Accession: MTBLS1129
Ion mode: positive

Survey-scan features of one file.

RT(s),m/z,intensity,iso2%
266,210.184,4.7e3,-
266,255.945,1.2e4,-
266,255.013,3.7e3,-
266,256.954,3.5e3,-
268,282.903,4.1e3,-
269,218.151,6.1e3,-
269,218.974,3.7e3,-
269,257.975,4.1e3,-
269,391.205,3.7e3,-
269,261.107,7.6e3,-
270,192.138,3.3e3,-
271,188.919,1.6e4,-
271,316.051,1.3e4,-
271,318.876,1.3e4,-
271,151.034,8.5e3,-
271,231.907,7.8e3,-
271,273.955,6.4e3,-
271,280.094,5.7e3,-
271,100.112,4.8e3,-
271,77.037,4.2e3,-
271,272.933,9.1e3,-
272,255.942,1.3e4,-
272,206.066,7.2e3,-
272,229.139,3.7e3,-
272,181.121,4.9e3,-
272,353.227,4.2e3,-
273,261.110,5.4e3,-
273,103.955,3.3e3,-
273,557.217,6.6e3,-
273,627.532,3.2e3,-
274,56.966,3.3e3,-
275,256.954,3.7e3,-
276,273.951,3.8e3,-
276,377.228,1.2e4,-
276,393.194,1.0e4,-
276,265.190,3.2e3,-
276,301.214,6.1e3,-
276,319.224,5.2e3,-
277,407.242,4.2e3,-
277,272.936,8.4e3,-
277,218.974,3.5e3,-
277,273.955,3.3e3,-
277,103.954,3.2e3,-
277,367.135,6.6e3,-
278,250.177,1.3e4,-
278,255.942,1.2e4,-
278,96.960,3.3e3,-
280,261.110,3.6e3,-
280,301.073,4.8e3,-
280,279.092,1.2e4,-
282,255.942,1.3e4,-
282,271.188,2.2e4,-
283,226.203,6.0e3,-
283,247.176,5.4e3,-
283,758.569,4.3e3,-
283,259.124,7.1e3,-
283,218.148,5.4e3,-
283,219.899,4.1e3,-
283,127.575,3.3e3,-
284,393.196,3.7e3,-
284,277.130,3.5e3,-
284,292.153,2.0e4,-
284,156.040,1.0e4,-
284,393.191,3.4e3,-
285,165.046,6.6e3,-
286,236.999,6.0e3,-
287,359.291,4.3e3,-
287,206.190,3.5e3,-
287,317.210,3.8e3,-
287,219.896,3.7e3,-
287,255.157,3.6e3,-
287,255.010,3.5e3,-
288,273.951,3.3e3,-
288,375.212,5.9e3,-
288,126.990,5.7e3,-
289,110.008,1.8e4,-
289,225.911,3.5e3,-
289,239.966,8.9e3,-
289,208.943,7.1e3,-
290,218.151,5.2e3,-
290,605.549,4.1e3,-
291,237.002,5.3e3,-
291,758.564,3.8e3,-
292,279.092,8.6e3,-
292,277.216,3.6e3,-
292,365.274,3.1e3,-
292,255.153,6.0e3,-
292,475.243,5.7e3,-
292,218.148,5.3e3,-
292,255.945,1.3e4,-
292,282.907,3.9e3,-
293,219.896,3.8e3,-
293,215.092,5.1e3,-
293,177.953,5.0e3,-
293,241.140,4.2e3,-
294,272.933,8.5e3,-
294,272.936,8.5e3,-
294,758.567,4.3e3,-
294,115.961,4.9e3,-
294,171.139,3.8e3,-
295,236.999,5.1e3,-
295,408.240,4.5e3,-
295,172.168,3.7e3,-
295,407.240,2.2e4,4
295,219.899,4.1e3,-
295,126.993,5.2e3,-
295,282.903,4.6e3,-
296,229.139,4.0e3,-
297,236.999,5.3e3,-
297,103.955,3.8e3,-
297,257.975,3.6e3,-
298,177.951,4.8e3,-
298,344.217,3.5e3,-
298,288.287,3.2e3,-
298,111.009,3.2e3,-
299,149.022,3.4e3,-
299,82.014,6.5e3,-
299,385.307,5.1e3,-
299,147.035,5.1e3,-
301,316.054,1.5e4,-
301,188.918,1.4e4,-
301,318.876,1.3e4,-
301,101.950,1.2e4,-
301,231.907,1.0e4,-
301,316.932,8.7e3,-
301,273.952,6.0e3,-
301,100.110,6.0e3,-
301,192.939,4.9e3,-
301,77.037,4.6e3,-
301,229.140,4.3e3,-
301,259.988,4.2e3,-
301,167.012,1.8e4,-
301,158.960,1.2e4,-
301,176.553,4.1e3,-
301,260.235,3.7e3,-
302,255.943,1.4e4,-
302,219.899,3.8e3,-
302,115.962,5.4e3,-
303,272.933,8.6e3,-
303,627.536,3.4e3,-
304,282.907,3.7e3,-
304,627.527,3.6e3,-
305,288.291,1.2e4,-
305,351.214,6.3e3,-
305,443.232,4.2e3,-
306,301.214,6.7e3,-
306,495.228,8.1e3,-
306,218.151,6.4e3,-
306,539.201,4.9e3,-
306,526.197,1.8e4,89
306,116.052,1.0e4,-
306,491.455,6.4e3,-
306,490.219,3.8e3,-
306,530.195,3.2e3,-
307,256.954,4.3e3,-
307,219.896,3.9e3,-
307,255.010,3.4e3,-
307,278.024,3.4e3,-
308,320.103,7.3e3,-
308,318.105,1.5e4,-
308,254.246,7.6e3,-
309,433.278,8.8e3,-
309,378.311,4.8e3,-
310,272.936,8.0e3,-
310,348.990,7.4e3,-
310,186.184,5.7e3,-
310,327.006,3.7e3,-
310,329.003,3.6e3,-
310,350.984,8.3e3,-
310,605.552,4.3e3,-
310,251.000,3.5e3,-
310,257.975,3.3e3,-
311,256.299,7.1e3,-
311,327.178,6.2e3,-
311,282.903,4.4e3,-
311,327.174,6.2e3,-
311,359.219,3.3e3,-
312,231.907,6.5e3,-
312,419.237,5.5e3,-
312,177.954,5.0e3,-
312,375.213,1.4e4,13
312,407.239,1.5e4,-
313,409.253,4.2e3,-
314,231.904,6.2e3,-
314,272.933,8.7e3,-
314,290.941,3.5e3,-
315,218.151,5.3e3,-
315,218.148,5.4e3,-
315,359.221,4.7e3,-
315,186.184,5.5e3,-
316,177.949,4.4e3,-
316,126.990,5.4e3,-
316,290.944,3.5e3,-
317,433.280,6.5e3,-
317,381.259,1.2e4,-
317,231.907,6.7e3,-
319,298.273,4.4e3,-
319,177.953,4.6e3,-
319,290.944,3.6e3,-
319,219.899,3.5e3,-
319,159.100,3.3e3,-
319,255.945,1.2e4,-
319,391.242,7.5e3,-
319,277.216,4.2e3,-
319,132.081,3.5e3,-
320,324.238,3.4e3,-
320,277.212,4.2e3,-
320,369.314,4.0e3,-
320,209.190,3.4e3,-
321,168.029,5.8e3,-
321,317.209,5.5e3,-
321,301.131,4.6e3,-
321,134.117,6.5e3,-
321,239.161,3.8e3,-
322,236.999,5.1e3,-
322,453.172,3.7e3,-
322,257.975,3.4e3,-
322,255.010,3.5e3,-
322,126.994,4.9e3,-
322,177.951,4.2e3,-
323,218.151,5.4e3,-
323,255.157,8.9e3,-
323,231.907,6.2e3,-
323,282.907,4.0e3,-
324,126.991,5.2e3,-
324,301.074,3.6e3,-
324,790.556,3.1e3,-
325,415.207,7.0e3,-
325,453.166,7.0e3,-
325,359.222,4.0e3,-
325,514.316,3.9e3,-
325,290.945,3.6e3,-
325,268.264,3.7e3,-
326,429.368,2.2e4,-
326,346.198,1.7e4,-
327,238.109,1.8e4,-
327,459.464,1.8e4,-
327,325.137,5.6e3,-
327,307.128,4.7e3,-
327,482.321,3.4e3,-
327,283.644,3.2e3,-
327,159.074,4.9e3,-
327,319.224,3.9e3,-
328,73.531,5.1e3,-
328,301.130,4.7e3,-
328,405.260,4.5e3,-
328,219.899,3.2e3,-
329,295.226,1.2e4,-
329,351.184,7.2e3,-
329,370.294,3.7e3,-
329,407.238,3.7e3,-
329,277.216,1.3e4,-
329,337.234,7.9e3,-
329,369.192,5.3e3,-
329,177.955,3.8e3,-
330,293.208,7.1e3,-
330,353.203,3.8e3,-
330,225.090,2.2e4,-
330,61.008,8.4e3,-
330,457.229,4.3e3,-
331,88.952,2.2e4,-
331,318.878,1.3e4,-
331,188.918,1.2e4,-
331,231.907,1.1e4,-
331,399.205,7.0e3,-
331,259.990,5.2e3,-
331,273.953,5.1e3,-
331,77.037,4.8e3,-
331,192.939,4.8e3,-
331,100.110,4.8e3,-
331,539.208,1.1e4,-
331,126.989,5.6e3,-
331,391.243,1.8e4,-
331,258.278,3.6e3,-
332,318.299,7.5e3,-
332,459.381,6.9e3,-
332,531.266,1.2e4,-
332,257.975,3.5e3,-
333,255.945,1.1e4,-
333,459.376,7.7e3,-
333,256.168,7.3e3,-
333,325.196,3.1e3,-
333,375.190,4.2e3,-
334,359.220,1.6e4,-
334,603.532,3.6e3,-
334,218.148,4.7e3,-
335,335.218,2.2e4,-
335,369.194,5.1e3,-
335,455.384,9.9e3,-
335,177.954,4.4e3,-
336,627.533,4.6e3,-
336,255.010,3.2e3,-
336,217.104,3.2e3,-
337,382.315,1.3e4,-
337,175.132,7.1e3,-
337,375.207,3.2e3,-
337,149.059,3.2e3,-
337,468.306,9.8e3,-
337,321.130,3.5e3,-
338,104.106,3.3e3,-
338,229.139,4.1e3,-
338,264.201,7.8e3,-
338,256.954,3.9e3,-
339,319.157,4.2e3,-
339,437.195,3.6e3,-
339,303.192,3.2e3,-
339,350.251,4.4e3,-
340,350.256,5.0e3,-
341,605.549,6.1e3,-
341,228.267,4.1e3,-
341,403.245,5.7e3,-
341,389.248,3.5e3,-
341,325.198,6.0e3,-
341,218.148,4.7e3,-
342,300.289,1.4e4,-
342,255.942,1.2e4,-
342,252.266,4.0e3,-
342,241.175,3.9e3,-
343,322.272,6.6e3,-
343,485.335,9.6e3,-
343,262.143,7.2e3,-
344,375.184,4.0e3,-
344,105.032,3.4e3,-
344,273.166,6.9e3,-
344,351.112,3.8e3,-
344,305.117,3.4e3,-
345,416.343,3.6e3,-
346,605.553,5.7e3,-
346,218.151,4.4e3,-
346,282.903,4.1e3,-
346,242.282,8.8e3,-
346,125.083,3.8e3,-
348,125.087,3.7e3,-
348,405.256,3.2e3,-
348,372.308,8.0e3,-
348,229.139,3.9e3,-
348,400.279,3.2e3,-
348,266.641,5.1e3,-
348,215.089,4.3e3,-
349,304.298,1.1e4,-
349,258.278,8.9e3,-
349,255.942,1.1e4,-
350,391.244,1.8e4,-
350,126.990,4.6e3,-
350,603.531,3.5e3,-
350,277.236,7.5e3,-
351,322.295,5.9e3,-
351,200.198,3.7e3,-
351,125.083,4.2e3,-
351,343.244,1.6e4,-
351,511.157,1.5e4,7
351,325.198,1.2e4,-
351,527.129,9.0e3,15
352,321.260,8.8e3,-
352,302.306,5.9e3,-
352,415.352,1.1e4,-
352,335.187,3.5e3,-
353,280.235,6.6e3,-
353,361.233,4.7e3,-
353,218.148,4.5e3,-
353,266.638,6.8e3,-
354,319.226,5.1e3,-
354,392.248,3.8e3,-
354,263.201,5.4e3,-
354,520.341,4.3e3,-
355,359.222,8.9e3,-
356,291.196,8.5e3,-
356,126.990,4.6e3,-
356,218.151,4.4e3,-
356,256.954,3.5e3,-
357,255.945,1.2e4,-
357,217.104,3.5e3,-
357,272.933,7.8e3,-
357,482.322,3.9e3,-
358,398.326,3.7e3,-
358,125.082,4.0e3,-
358,409.342,3.5e3,-
358,147.035,4.1e3,-
358,177.955,3.2e3,-
359,269.207,3.8e3,-
359,457.400,8.6e3,-
360,387.249,5.3e3,-
360,313.236,4.5e3,-
360,478.292,3.6e3,-
360,502.289,8.8e3,-
361,88.951,2.0e4,-
361,188.918,1.4e4,-
361,316.054,1.3e4,-
361,101.949,1.2e4,-
361,273.958,5.7e3,-
361,77.037,5.0e3,-
361,100.111,5.0e3,-
361,229.142,5.0e3,-
361,302.935,4.4e3,-
361,212.071,4.1e3,-
361,544.339,1.1e4,-
361,279.647,9.5e3,-
361,605.549,6.4e3,-
361,291.646,3.3e3,-
361,104.106,1.4e4,-
